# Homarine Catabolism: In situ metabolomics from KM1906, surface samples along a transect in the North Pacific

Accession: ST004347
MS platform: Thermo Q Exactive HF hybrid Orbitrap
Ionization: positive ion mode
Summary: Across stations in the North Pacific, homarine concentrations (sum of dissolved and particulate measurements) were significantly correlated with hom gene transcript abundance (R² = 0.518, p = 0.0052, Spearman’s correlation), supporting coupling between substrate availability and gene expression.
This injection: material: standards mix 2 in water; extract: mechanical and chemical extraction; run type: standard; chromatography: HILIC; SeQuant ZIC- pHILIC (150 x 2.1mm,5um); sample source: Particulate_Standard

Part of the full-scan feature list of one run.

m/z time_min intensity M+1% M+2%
273.952 13.43 7.7e4 - -
595.984 13.43 3.1e4 - -
529.987 13.45 9.8e4 - -
574.002 13.45 4.8e4 - -
156.033 13.45 3.9e4 - -
77.039 13.45 3.3e4 - -
567.970 13.45 3.2e4 - -
589.952 13.45 2.8e4 - -
294.900 13.45 2.4e4 - -
442.043 13.46 1.1e5 17 -
85.051 13.46 6.7e4 - -
159.022 13.46 5.4e4 - -
120.056 13.46 4.9e4 - -
256.905 13.46 3.8e4 - -
387.051 13.46 3.6e4 - -
528.876 13.48 4.4e4 33 -
107.061 13.48 2.5e4 - -
428.873 13.48 2.1e4 - -
464.025 13.49 7.8e4 - -
96.056 13.49 4.9e4 - -
529.969 13.49 3.0e4 - -
551.969 13.51 3.5e4 - -
111.067 13.51 2.7e4 - -
430.011 13.51 2.1e4 - -
408.029 13.53 7.6e4 - -
486.007 13.53 3.1e4 - -
153.060 13.53 2.1e4 - -
77.039 13.56 3.4e4 - -
422.870 13.56 3.0e4 - -
316.189 13.56 2.4e4 - -
168.946 13.57 3.3e4 - -
356.881 13.60 4.1e4 - -
300.885 13.60 3.6e4 - -
268.082 13.60 2.5e4 - -
338.870 13.60 2.3e4 - -
478.865 13.62 4.1e4 - -
234.918 13.62 2.7e4 - -
329.280 13.62 2.1e4 - -
175.054 13.62 2.1e4 - -
273.127 13.62 2.1e4 - -
399.891 13.63 4.3e4 - -
240.918 13.63 2.7e4 - -
268.250 13.63 2.7e4 - -
322.910 13.65 6.6e4 - -
382.877 13.65 5.9e4 - -
191.164 13.65 2.5e4 - -
373.047 13.67 1.2e5 - -
826.033 13.67 4.8e4 - -
77.039 13.67 3.5e4 - -
475.894 13.67 3.3e4 - -
398.913 13.67 2.4e4 - -
230.916 13.67 2.1e4 - -
788.047 13.68 6.0e4 31 -
622.035 13.68 2.4e4 - -
289.045 13.70 2.7e4 - -
400.888 13.71 1.6e5 - -
804.050 13.71 8.6e4 27 -
767.069 13.71 5.3e4 46 -
140.986 13.71 3.6e4 - -
124.059 13.71 3.4e4 - -
270.148 13.71 2.6e4 - -
402.885 13.71 2.5e4 - -
755.074 13.71 2.2e4 - -
214.180 13.73 2.2e4 - -
267.063 13.73 2.1e4 - -
60.058 13.76 1.1e5 - -
654.061 13.76 4.0e4 - -
140.011 13.79 2.9e4 - -
329.084 13.81 5.8e4 - -
360.181 13.81 3.4e4 - -
392.960 13.81 2.8e4 - -
288.108 13.82 1.1e5 19 -
340.081 13.82 6.3e4 - -
230.964 13.82 6.2e4 - -
134.967 13.82 5.1e4 - -
156.949 13.82 4.2e4 - -
252.946 13.82 2.4e4 - -
140.995 13.84 8.0e4 - -
286.959 13.84 7.8e4 - -
308.941 13.84 3.0e4 - -
159.065 13.85 2.2e4 - -
264.978 13.87 5.6e4 - -
520.356 13.87 3.5e4 - -
204.027 13.88 4.1e4 - -
328.932 13.88 2.3e4 - -
98.985 13.90 1.5e5 - -
206.931 13.90 4.6e4 - -
75.100 13.93 1.2e5 - -
413.987 13.93 2.1e4 - -
304.899 13.96 1.1e5 - -
225.976 13.96 4.9e4 - -
346.909 13.98 3.5e4 - -
424.848 13.98 3.2e4 - -
179.994 13.98 2.9e4 - -
144.077 13.98 2.6e4 - -
326.881 13.98 2.3e4 - -
162.967 13.99 5.2e4 - -
278.087 13.99 3.9e4 - -
172.097 13.99 2.4e4 - -
257.091 14.02 5.7e4 - -
77.039 14.02 3.5e4 - -
327.069 14.04 2.5e4 - -
185.154 14.04 2.2e4 - -
227.175 14.05 2.2e4 - -
308.081 14.07 2.9e4 - -
304.103 14.09 3.5e4 - -
139.075 14.09 2.2e4 - -
652.131 14.10 2.6e4 - -
751.076 14.10 2.6e4 - -
811.051 14.10 2.3e4 - -
691.604 14.10 2.2e4 - -
713.084 14.12 1.2e5 29 -
294.206 14.12 2.2e4 - -
635.141 14.13 1.5e5 30 12
769.080 14.13 4.8e4 44 -
240.906 14.13 2.5e4 - -
355.368 14.13 2.5e4 - -
215.081 14.13 2.4e4 - -
657.123 14.13 2.2e4 - -
711.127 14.15 1.2e5 23 17
373.950 14.15 3.8e4 - -
755.091 14.15 2.6e4 - -
252.977 14.15 2.5e4 - -
740.086 14.15 2.2e4 - -
115.051 14.15 2.2e4 - -
137.983 14.16 8.3e4 - -
733.109 14.16 5.8e4 42 -
284.870 14.16 4.1e4 - -
183.965 14.18 6.5e4 - -
133.028 14.18 4.2e4 - -
85.077 14.18 3.5e4 - -
674.074 14.18 2.5e4 - -
220.916 14.19 7.2e4 - -
257.933 14.19 4.0e4 - -
382.837 14.19 3.9e4 - -
340.865 14.19 3.1e4 - -
195.088 14.19 2.4e4 - -
180.894 14.23 2.2e4 - -
378.906 14.24 5.1e4 - -
234.134 14.24 2.9e4 - -
618.804 14.24 2.5e4 - -
420.878 14.26 4.5e4 - -
76.076 14.26 3.8e4 - -
342.900 14.26 2.7e4 - -
204.913 14.27 2.5e4 - -
498.855 14.29 4.8e4 - -
227.053 14.30 3.9e4 - -
313.996 14.30 2.1e4 - -
183.161 14.32 2.4e4 - -
456.883 14.33 2.9e4 - -
332.893 14.38 2.6e4 - -
178.123 14.43 2.3e4 - -
508.894 14.46 2.7e4 - -
72.081 14.48 1.3e5 - -
234.926 14.48 7.0e4 - -
253.971 14.48 2.9e4 - -
140.037 14.48 2.1e4 - -
60.058 14.53 8.8e4 - -
226.013 14.56 5.1e4 - -
236.998 14.60 1.1e5 - -
256.043 14.60 3.5e4 - -
230.990 14.60 3.5e4 - -
258.980 14.60 2.4e4 - -
444.032 14.62 2.7e4 - -
130.967 14.64 2.2e4 - -
120.066 14.64 2.1e4 - -
297.057 14.65 2.2e4 - -
111.067 14.67 2.8e4 - -
112.062 14.68 1.5e5 - -
159.022 14.68 4.8e4 - -
120.056 14.68 4.5e4 - -
85.051 14.68 4.3e4 - -
96.056 14.68 4.1e4 - -
97.051 14.68 2.4e4 - -
137.057 14.70 2.8e4 - -
260.151 14.70 2.7e4 - -
286.005 14.70 2.2e4 - -
240.918 14.72 2.2e4 - -
205.086 14.73 2.4e4 - -
231.159 14.73 2.1e4 - -
183.102 14.75 2.6e4 - -
153.077 14.75 2.2e4 - -
113.060 14.75 2.2e4 - -
72.045 14.76 2.2e4 - -
70.041 14.78 2.1e4 - -
211.097 14.79 2.7e4 - -
322.993 14.81 9.2e4 - -
400.970 14.81 2.2e4 - -
62.982 14.84 1.6e5 - -
362.985 14.84 3.9e4 - -
85.077 14.84 2.9e4 - -
440.963 14.84 2.3e4 - -
341.003 14.86 6.5e4 - -
384.967 14.86 2.2e4 - -
60.058 14.87 1.0e5 - -
173.081 14.87 2.6e4 - -
77.039 14.92 4.6e4 - -
105.045 14.98 3.6e4 - -
268.250 14.98 2.4e4 - -
316.188 15.01 2.2e4 - -
60.058 15.07 9.5e4 - -
105.104 15.07 2.1e4 - -
230.085 15.10 2.3e4 - -
640.045 15.12 8.6e4 - -
294.952 15.12 3.8e4 - -
62.982 15.15 1.6e5 - -
383.877 15.17 2.5e4 - -
60.058 15.18 9.8e4 - -
365.106 15.18 2.3e4 - -
261.121 15.20 3.9e4 - -
121.101 15.23 2.2e4 - -
227.201 15.26 2.1e4 - -
186.185 15.38 2.4e4 - -
85.051 15.40 7.0e4 - -
97.040 15.40 6.6e4 - -
69.045 15.40 5.7e4 - -
96.056 15.40 5.0e4 - -
97.051 15.40 3.7e4 - -
113.046 15.40 2.6e4 - -
70.041 15.40 2.5e4 - -
674.856 15.40 2.3e4 - -
122.071 15.40 2.2e4 - -
240.918 15.40 2.2e4 - -
144.081 15.40 2.1e4 - -
115.050 15.40 2.1e4 - -
120.056 15.41 4.0e4 - -
250.051 15.43 2.8e4 - -
179.064 15.43 2.4e4 - -
60.058 15.46 9.4e4 - -
525.001 15.49 5.2e4 - -
60.058 15.54 9.9e4 - -
545.982 15.54 6.6e4 - -
567.962 15.55 2.9e4 - -
586.994 15.55 2.4e4 - -
77.039 15.57 4.6e4 - -
563.978 15.57 3.3e4 - -
366.373 15.57 2.3e4 - -
197.154 15.57 2.1e4 - -
127.112 15.59 2.1e4 - -
357.973 15.60 2.7e4 - -
383.877 15.62 2.3e4 - -
513.946 15.66 2.3e4 - -
60.058 15.82 9.3e4 - -
77.039 15.82 3.6e4 - -
317.943 15.82 2.3e4 - -
244.933 15.85 3.0e4 - -
392.960 15.87 5.3e4 - -
600.850 15.87 2.5e4 - -
252.144 15.87 2.2e4 - -
295.973 15.88 2.4e4 - -
113.060 15.88 2.3e4 - -
678.827 15.88 2.2e4 - -
316.285 15.91 2.3e4 - -
93.070 15.91 2.1e4 - -
123.964 15.93 2.1e4 - -
273.127 15.93 2.1e4 - -
578.868 15.96 3.9e4 - -
344.892 15.96 2.3e4 - -
355.935 15.97 2.2e4 - -
133.097 16.00 5.5e4 - -
338.870 16.00 2.5e4 - -
182.027 16.00 2.4e4 - -
227.283 16.02 2.6e4 - -
60.058 16.04 1.2e5 - -
475.893 16.04 4.3e4 - -
596.878 16.04 3.9e4 - -
211.169 16.04 2.6e4 - -
452.881 16.04 2.4e4 - -
172.097 16.04 2.3e4 - -
355.368 16.05 2.3e4 - -
191.167 16.07 5.9e4 - -
105.045 16.07 3.0e4 - -
108.081 16.07 2.4e4 - -
591.923 16.08 2.7e4 - -
517.904 16.08 2.3e4 - -
209.013 16.10 4.0e4 - -
162.907 16.10 2.2e4 - -
200.201 16.10 2.2e4 - -
77.039 16.11 4.2e4 - -
153.077 16.11 2.5e4 - -
227.183 16.13 2.3e4 - -
382.877 16.14 9.4e4 - -
397.916 16.14 7.4e4 - -
267.137 16.14 3.5e4 - -
188.486 16.14 3.0e4 - -
189.837 16.14 2.9e4 - -
595.882 16.14 2.3e4 - -
185.154 16.14 2.3e4 - -
279.903 16.14 2.2e4 - -
110.060 16.14 2.2e4 - -
469.938 16.16 8.6e4 - -
169.002 16.16 4.7e4 - -
60.082 16.16 2.6e4 - -
284.295 16.16 2.3e4 - -
175.054 16.16 2.1e4 - -
233.150 16.19 6.0e4 - -
552.871 16.19 3.8e4 - -
60.058 16.20 1.0e5 - -
205.086 16.20 2.2e4 - -
131.090 16.22 4.0e4 - -
227.276 16.23 2.4e4 - -
89.060 16.23 2.4e4 - -
482.837 16.23 2.1e4 - -
117.960 16.25 2.7e4 - -
87.045 16.25 2.2e4 - -
114.055 16.26 2.2e4 - -
60.058 16.28 1.1e5 - -
395.920 16.28 6.7e4 - -
398.913 16.28 5.0e4 - -
582.839 16.28 4.2e4 - -
404.039 16.28 3.3e4 - -
338.870 16.28 3.0e4 - -
109.076 16.28 2.2e4 - -
144.138 16.30 1.3e5 - -
198.185 16.30 3.0e4 - -
522.872 16.30 2.9e4 - -
198.149 16.30 2.7e4 - -
556.843 16.31 2.2e4 - -
360.075 16.33 1.3e5 16 -
474.894 16.33 1.1e5 - -
422.870 16.33 5.2e4 - -
435.951 16.33 3.5e4 - -
500.891 16.33 3.3e4 - -
468.942 16.33 2.7e4 - -
166.966 16.33 2.6e4 - -
377.101 16.33 2.5e4 - -
674.856 16.33 2.4e4 - -
573.912 16.39 2.2e4 - -
77.039 16.40 4.3e4 - -
381.881 16.40 3.1e4 - -
382.057 16.42 2.8e4 - -
300.928 16.43 4.1e4 - -
660.816 16.43 2.9e4 - -
164.136 16.43 2.5e4 - -
289.249 16.43 2.2e4 - -
323.910 16.43 2.2e4 - -
60.058 16.45 9.3e4 - -
390.964 16.48 5.8e4 - -
583.839 16.48 2.3e4 - -
227.201 16.51 2.3e4 - -
404.859 16.53 2.2e4 - -
159.022 16.54 3.3e4 - -
86.097 16.54 3.0e4 - -
295.973 16.56 2.3e4 - -
197.154 16.56 2.1e4 - -
112.062 16.57 1.1e5 - -
113.046 16.57 2.2e4 - -
401.887 16.59 6.3e4 - -
470.938 16.59 2.7e4 - -
230.065 16.59 2.2e4 - -
110.060 16.60 2.1e4 - -
126.970 16.60 2.1e4 - -
495.935 16.60 2.1e4 - -
299.258 16.62 3.1e4 - -
159.065 16.62 2.6e4 - -
202.144 16.64 2.2e4 - -
140.986 16.65 3.1e4 - -
157.086 16.67 2.1e4 - -
504.883 16.71 2.2e4 - -
86.061 16.76 1.6e5 - -
60.058 16.78 9.8e4 - -
183.102 16.82 2.3e4 - -
382.130 16.84 2.1e4 - -
60.058 16.89 9.8e4 - -
321.914 16.89 2.8e4 - -
352.909 16.90 4.4e4 - -
744.083 16.90 2.4e4 - -
231.159 16.90 2.1e4 - -
456.883 16.92 2.4e4 - -
478.865 16.95 6.3e4 - -
504.862 16.95 3.8e4 - -
462.147 16.95 2.5e4 - -
674.856 16.95 2.1e4 - -
318.939 16.96 7.5e4 - -
656.845 16.96 2.5e4 - -
304.900 17.07 4.7e4 - -
200.968 17.12 6.2e4 - -
97.051 17.12 2.6e4 - -
144.081 17.12 2.1e4 - -
436.342 17.12 2.1e4 - -
136.076 17.12 2.1e4 - -
278.903 17.13 9.5e4 - -
399.891 17.13 7.1e4 - -
96.056 17.13 5.5e4 - -
85.051 17.13 5.2e4 - -
120.056 17.13 4.8e4 - -
159.022 17.13 4.7e4 - -
164.128 17.13 3.7e4 - -
393.958 17.13 3.1e4 - -
240.918 17.13 2.6e4 - -
107.061 17.13 2.2e4 - -
279.903 17.13 2.2e4 - -
138.066 17.15 2.3e4 - -
60.058 17.17 1.1e5 - -
274.932 17.17 5.5e4 - -
476.891 17.17 2.9e4 - -
186.953 17.23 8.0e4 - -
518.901 17.23 3.9e4 - -
222.950 17.23 3.2e4 - -
181.014 17.23 2.9e4 - -
